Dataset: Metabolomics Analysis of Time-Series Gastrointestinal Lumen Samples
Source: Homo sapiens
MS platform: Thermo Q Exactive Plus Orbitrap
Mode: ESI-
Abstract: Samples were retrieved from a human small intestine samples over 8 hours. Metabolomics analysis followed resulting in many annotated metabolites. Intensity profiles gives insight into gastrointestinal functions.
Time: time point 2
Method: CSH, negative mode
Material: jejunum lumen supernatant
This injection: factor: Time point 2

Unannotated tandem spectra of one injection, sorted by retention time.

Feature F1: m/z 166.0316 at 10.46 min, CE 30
Abundant: [164.016 / 87.949 / 80.263]

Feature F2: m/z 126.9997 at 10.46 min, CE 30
Abundant: [108.673 / 107.147]

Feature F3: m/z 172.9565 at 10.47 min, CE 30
Abundant: [154.946]
Less abundant: [172.957]
Low abundance: [76.968]

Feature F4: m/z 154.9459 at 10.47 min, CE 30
Abundant: [154.946]
Less abundant: [72.992]
Low abundance: [133.060 / 73.028]

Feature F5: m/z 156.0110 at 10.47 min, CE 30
Abundant: [156.011 / 92.049]
Low abundance: [84.985 / 79.979 / 78.972]

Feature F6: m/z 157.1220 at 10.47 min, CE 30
Abundant: [157.122 / 113.925 / 98.938 / 75.007]
Less abundant: [93.052 / 89.023]
Low abundance: [123.995 / 114.932 / 113.096 / 96.975]

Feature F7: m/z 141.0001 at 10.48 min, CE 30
Abundant: [124.785]

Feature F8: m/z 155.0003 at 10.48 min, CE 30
Abundant: [72.992]
Less abundant: [129.967 / 118.089 / 90.926 / 79.976 / 73.028]

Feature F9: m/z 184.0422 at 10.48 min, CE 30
Abundant: [184.042]
Less abundant: [166.032 / 76.968]
Low abundance: [182.026 / 166.085 / 94.979]

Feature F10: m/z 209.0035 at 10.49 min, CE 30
Abundant: [127.000]
Less abundant: [141.015]
Low abundance: [203.172 / 191.055 / 178.816 / 166.982 / 127.036 / 99.005 / 84.989 / 76.968]

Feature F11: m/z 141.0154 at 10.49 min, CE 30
Abundant: [111.638 / 71.677]

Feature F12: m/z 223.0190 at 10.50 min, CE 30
Abundant: [141.015]
Low abundance: [141.052 / 99.005]

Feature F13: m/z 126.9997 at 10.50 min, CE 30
Abundant: [110.993 / 107.985 / 107.913 / 105.040 / 104.931 / 101.916 / 88.905 / 85.975 / 81.972 / 73.083]

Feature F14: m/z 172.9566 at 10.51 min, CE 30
Abundant: [154.946]
Less abundant: [172.956]
Low abundance: [154.915 / 76.969]

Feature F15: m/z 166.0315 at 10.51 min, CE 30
Abundant: [166.033 / 138.202 / 81.466 / 79.040]

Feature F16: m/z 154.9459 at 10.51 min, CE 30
Abundant: [154.946]
Less abundant: [72.992]
Low abundance: [92.049 / 73.028]

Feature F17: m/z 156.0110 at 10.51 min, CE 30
Abundant: [156.011 / 92.049]
Low abundance: [79.979 / 78.972]

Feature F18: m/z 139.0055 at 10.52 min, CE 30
Abundant: [139.005 / 96.959]
Low abundance: [117.389 / 112.569]

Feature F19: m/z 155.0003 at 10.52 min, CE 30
Abundant: [72.992]
Less abundant: [78.812 / 73.028]

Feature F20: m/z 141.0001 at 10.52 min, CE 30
Abundant: [120.180 / 73.861]

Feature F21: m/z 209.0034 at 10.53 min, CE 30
Abundant: [127.000]
Less abundant: [141.016]
Low abundance: [191.054 / 166.983 / 127.036 / 109.013 / 84.989 / 76.969]

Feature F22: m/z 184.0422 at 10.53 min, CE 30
Abundant: [184.042]
Less abundant: [166.032 / 76.969]
Low abundance: [182.028 / 166.085 / 148.021 / 94.979 / 75.960]

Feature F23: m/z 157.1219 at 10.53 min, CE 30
Abundant: [157.122 / 113.925 / 98.938 / 75.007]
Less abundant: [113.096 / 93.053 / 89.023]
Low abundance: [86.872]

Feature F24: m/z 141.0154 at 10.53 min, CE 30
Abundant: [121.274 / 81.000]

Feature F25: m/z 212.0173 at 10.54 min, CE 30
Abundant: [156.011 / 148.112 / 146.096 / 141.000 / 136.042 / 92.049]

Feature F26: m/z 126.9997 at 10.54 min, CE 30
Abundant: [91.182]

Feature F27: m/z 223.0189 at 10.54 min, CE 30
Abundant: [141.015]
Low abundance: [141.051 / 99.005]

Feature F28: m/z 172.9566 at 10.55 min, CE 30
Abundant: [154.946]
Less abundant: [172.957]
Low abundance: [154.915 / 76.968]

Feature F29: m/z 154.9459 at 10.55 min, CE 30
Abundant: [154.946]
Less abundant: [72.992]
Low abundance: [80.090 / 73.028]

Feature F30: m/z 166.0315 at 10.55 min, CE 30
Abundant: [166.031 / 148.021 / 93.884 / 76.969]

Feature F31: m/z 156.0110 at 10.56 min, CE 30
Abundant: [156.011 / 92.049]
Low abundance: [79.979 / 78.972]

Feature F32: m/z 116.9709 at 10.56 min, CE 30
Abundant: [109.615 / 99.924 / 93.812 / 81.370 / 78.248]

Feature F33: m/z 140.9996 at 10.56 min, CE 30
Abundant: [97.534 / 96.841 / 76.282]

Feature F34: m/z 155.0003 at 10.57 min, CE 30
Abundant: [72.991]
Less abundant: [73.028]
Low abundance: [73.043]

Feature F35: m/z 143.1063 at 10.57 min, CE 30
Abundant: [143.106]
Less abundant: [86.934 / 70.985]

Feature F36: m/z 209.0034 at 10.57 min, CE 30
Abundant: [127.000]
Less abundant: [141.015]
Low abundance: [191.055 / 166.983 / 84.989 / 76.968]

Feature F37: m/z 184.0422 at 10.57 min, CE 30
Abundant: [184.042]
Less abundant: [166.031]
Low abundance: [182.027 / 152.113 / 94.979 / 78.984 / 76.968]

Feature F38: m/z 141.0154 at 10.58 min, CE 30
Abundant: [134.607 / 115.794 / 113.295 / 77.903 / 71.479]

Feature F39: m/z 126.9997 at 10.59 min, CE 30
Abundant: [117.095 / 114.853 / 92.653]

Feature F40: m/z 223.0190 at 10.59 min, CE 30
Abundant: [141.015]
Low abundance: [141.052 / 99.005]

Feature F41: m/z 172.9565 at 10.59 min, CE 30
Abundant: [154.946]
Less abundant: [172.957]
Low abundance: [154.915 / 76.968]

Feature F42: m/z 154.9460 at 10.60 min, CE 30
Abundant: [154.946]
Less abundant: [72.992]
Low abundance: [113.059 / 87.007 / 73.028]

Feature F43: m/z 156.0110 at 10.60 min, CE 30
Abundant: [156.011 / 92.049]
Low abundance: [105.941 / 79.980 / 78.972]

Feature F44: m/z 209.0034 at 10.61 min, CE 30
Abundant: [127.000]
Less abundant: [141.015]
Low abundance: [191.056 / 166.983 / 127.036 / 99.005 / 94.979 / 84.989 / 76.969]

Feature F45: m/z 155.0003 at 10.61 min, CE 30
Abundant: [72.992]
Less abundant: [73.028]

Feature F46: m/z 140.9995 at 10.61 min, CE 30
Abundant: [115.059 / 87.842]

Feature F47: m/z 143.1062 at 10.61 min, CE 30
Abundant: [143.106]
Less abundant: [94.305]

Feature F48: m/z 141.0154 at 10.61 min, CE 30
Abundant: [131.283 / 79.363 / 78.209]

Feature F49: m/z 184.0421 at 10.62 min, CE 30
Abundant: [184.042]
Less abundant: [166.031 / 76.968]
Low abundance: [182.026 / 179.903 / 124.909 / 99.088 / 94.979 / 78.985 / 74.099]

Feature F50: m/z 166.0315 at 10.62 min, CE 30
Abundant: [145.997 / 137.829 / 118.513 / 114.243 / 78.946]

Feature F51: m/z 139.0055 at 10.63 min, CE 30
Abundant: [139.005 / 96.959]
Low abundance: [126.163 / 119.705 / 77.243]

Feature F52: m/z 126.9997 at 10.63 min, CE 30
Abundant: [122.936 / 84.974]

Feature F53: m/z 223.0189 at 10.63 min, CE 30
Abundant: [141.015]
Low abundance: [141.052 / 116.971 / 99.005]

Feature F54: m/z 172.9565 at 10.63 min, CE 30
Abundant: [154.946]
Less abundant: [172.957]
Low abundance: [76.968]

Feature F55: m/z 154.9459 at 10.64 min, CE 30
Abundant: [154.946 / 72.992]
Low abundance: [73.028]

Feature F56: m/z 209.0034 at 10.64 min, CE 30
Abundant: [127.000]
Less abundant: [141.016]
Low abundance: [191.055 / 166.982 / 127.037 / 102.955 / 84.989 / 76.969]

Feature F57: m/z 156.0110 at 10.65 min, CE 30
Abundant: [156.011 / 92.049]
Low abundance: [135.999 / 88.042 / 88.002 / 79.980 / 78.972]

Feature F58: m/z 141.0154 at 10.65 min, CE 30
Abundant: [112.660 / 76.894]

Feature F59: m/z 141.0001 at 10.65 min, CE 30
Abundant: [131.088 / 120.915 / 119.146 / 119.136 / 118.916 / 104.957 / 97.133 / 78.936 / 78.931 / 78.056]

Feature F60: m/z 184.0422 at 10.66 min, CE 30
Abundant: [184.042]
Less abundant: [166.032]
Low abundance: [182.027 / 166.086 / 94.979 / 76.969]

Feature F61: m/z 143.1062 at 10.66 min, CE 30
Abundant: [143.107]
Less abundant: [113.337 / 103.941]

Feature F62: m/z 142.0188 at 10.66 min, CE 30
Abundant: [102.894]

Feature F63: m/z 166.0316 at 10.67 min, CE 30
Abundant: [148.021 / 109.192 / 79.901]

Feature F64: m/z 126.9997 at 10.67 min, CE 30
Abundant: [99.200]

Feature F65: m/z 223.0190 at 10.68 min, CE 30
Abundant: [141.015]
Low abundance: [141.052 / 140.982 / 99.005]

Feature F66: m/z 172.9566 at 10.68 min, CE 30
Abundant: [154.946]
Less abundant: [172.957]
Low abundance: [76.968]

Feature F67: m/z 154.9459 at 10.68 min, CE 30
Abundant: [154.946]
Less abundant: [73.028 / 72.992]
Low abundance: [139.906 / 124.041]

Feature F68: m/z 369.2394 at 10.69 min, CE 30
Abundant: [247.907 / 203.169 / 184.054 / 109.903]

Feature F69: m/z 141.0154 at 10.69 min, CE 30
Abundant: [131.862 / 130.084 / 121.912 / 118.139 / 114.039 / 100.033 / 91.929 / 91.879 / 91.117 / 77.038]

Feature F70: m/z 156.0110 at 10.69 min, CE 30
Abundant: [156.011 / 92.049]
Low abundance: [114.091 / 112.990 / 88.003 / 79.979 / 78.972 / 72.992]

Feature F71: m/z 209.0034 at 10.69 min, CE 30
Abundant: [127.000]
Less abundant: [141.015]
Low abundance: [191.056 / 166.982 / 127.036 / 99.005 / 78.958 / 76.969]

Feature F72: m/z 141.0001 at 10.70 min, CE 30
Abundant: [90.384 / 89.205 / 76.409 / 75.376]

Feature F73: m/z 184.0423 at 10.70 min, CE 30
Abundant: [184.042]
Less abundant: [166.031 / 76.968]
Low abundance: [182.026 / 140.989 / 94.979]

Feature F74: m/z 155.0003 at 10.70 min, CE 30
Abundant: [72.992]
Less abundant: [137.058 / 73.028]
Low abundance: [72.933]

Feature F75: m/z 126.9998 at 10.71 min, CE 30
Abundant: [101.523 / 86.771 / 77.014 / 70.661]

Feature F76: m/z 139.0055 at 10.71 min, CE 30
Abundant: [139.006 / 96.959]
Low abundance: [104.146 / 81.999]

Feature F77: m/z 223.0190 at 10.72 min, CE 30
Abundant: [141.015]
Low abundance: [141.052 / 99.005]

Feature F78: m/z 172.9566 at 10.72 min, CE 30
Abundant: [154.946]
Less abundant: [172.957]
Low abundance: [154.976 / 76.968]

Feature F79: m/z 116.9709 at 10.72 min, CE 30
Abundant: [99.924]

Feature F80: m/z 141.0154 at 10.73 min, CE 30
Abundant: [134.065 / 130.448 / 98.148]

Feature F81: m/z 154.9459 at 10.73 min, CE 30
Abundant: [154.946 / 72.992]
Low abundance: [117.024 / 73.028]

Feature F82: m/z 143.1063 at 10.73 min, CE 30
Abundant: [143.107]
Less abundant: [84.867]

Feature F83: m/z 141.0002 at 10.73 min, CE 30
Abundant: [117.662 / 99.005 / 97.423]

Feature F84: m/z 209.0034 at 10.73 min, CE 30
Abundant: [141.016 / 127.000]
Low abundance: [166.982 / 140.989 / 99.004 / 87.883 / 84.989 / 76.969]

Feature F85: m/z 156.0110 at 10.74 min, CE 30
Abundant: [156.011 / 92.049]
Low abundance: [139.084 / 111.965 / 79.979 / 78.972 / 70.950]

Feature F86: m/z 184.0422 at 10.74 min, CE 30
Abundant: [184.042]
Less abundant: [166.032 / 76.968]
Low abundance: [182.027 / 179.171 / 120.148 / 109.978 / 94.979 / 83.068 / 78.984]

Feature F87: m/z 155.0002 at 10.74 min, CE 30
Abundant: [72.992]
Less abundant: [111.927 / 73.028]

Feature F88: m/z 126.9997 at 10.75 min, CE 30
Abundant: [118.171 / 117.924 / 79.700]

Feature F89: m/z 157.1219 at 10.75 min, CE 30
Abundant: [157.122 / 113.925 / 98.938 / 75.007]
Less abundant: [113.096 / 93.052 / 89.023]
Low abundance: [114.932 / 92.049 / 90.880]

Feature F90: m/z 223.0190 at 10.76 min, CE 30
Abundant: [141.015]
Low abundance: [141.052 / 99.005]

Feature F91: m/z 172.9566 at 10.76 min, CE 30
Abundant: [154.946]
Less abundant: [172.956]
Low abundance: [154.915 / 76.968]

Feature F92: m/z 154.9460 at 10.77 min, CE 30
Abundant: [154.946]
Less abundant: [72.992]
Low abundance: [87.007 / 73.028]

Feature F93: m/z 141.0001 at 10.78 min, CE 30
Abundant: [129.831 / 78.327]

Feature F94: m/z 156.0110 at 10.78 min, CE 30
Abundant: [156.011 / 92.049]
Low abundance: [114.091 / 79.979 / 78.972]

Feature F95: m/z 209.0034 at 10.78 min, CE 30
Abundant: [127.000]
Less abundant: [141.016]
Low abundance: [166.983 / 132.177 / 99.025 / 84.989 / 80.894 / 76.968 / 74.109 / 74.049]

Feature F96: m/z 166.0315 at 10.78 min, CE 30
Abundant: [166.031 / 159.956 / 148.022 / 71.887]

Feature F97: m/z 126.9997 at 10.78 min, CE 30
Abundant: [119.499]

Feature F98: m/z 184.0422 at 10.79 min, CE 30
Abundant: [184.042]
Less abundant: [166.032 / 76.968]
Low abundance: [182.026 / 166.086 / 94.979 / 78.984]

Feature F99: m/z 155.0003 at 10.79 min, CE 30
Abundant: [72.992]
Less abundant: [94.979 / 73.028]

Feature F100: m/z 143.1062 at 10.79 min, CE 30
Abundant: [143.106]
Less abundant: [122.897 / 70.966]
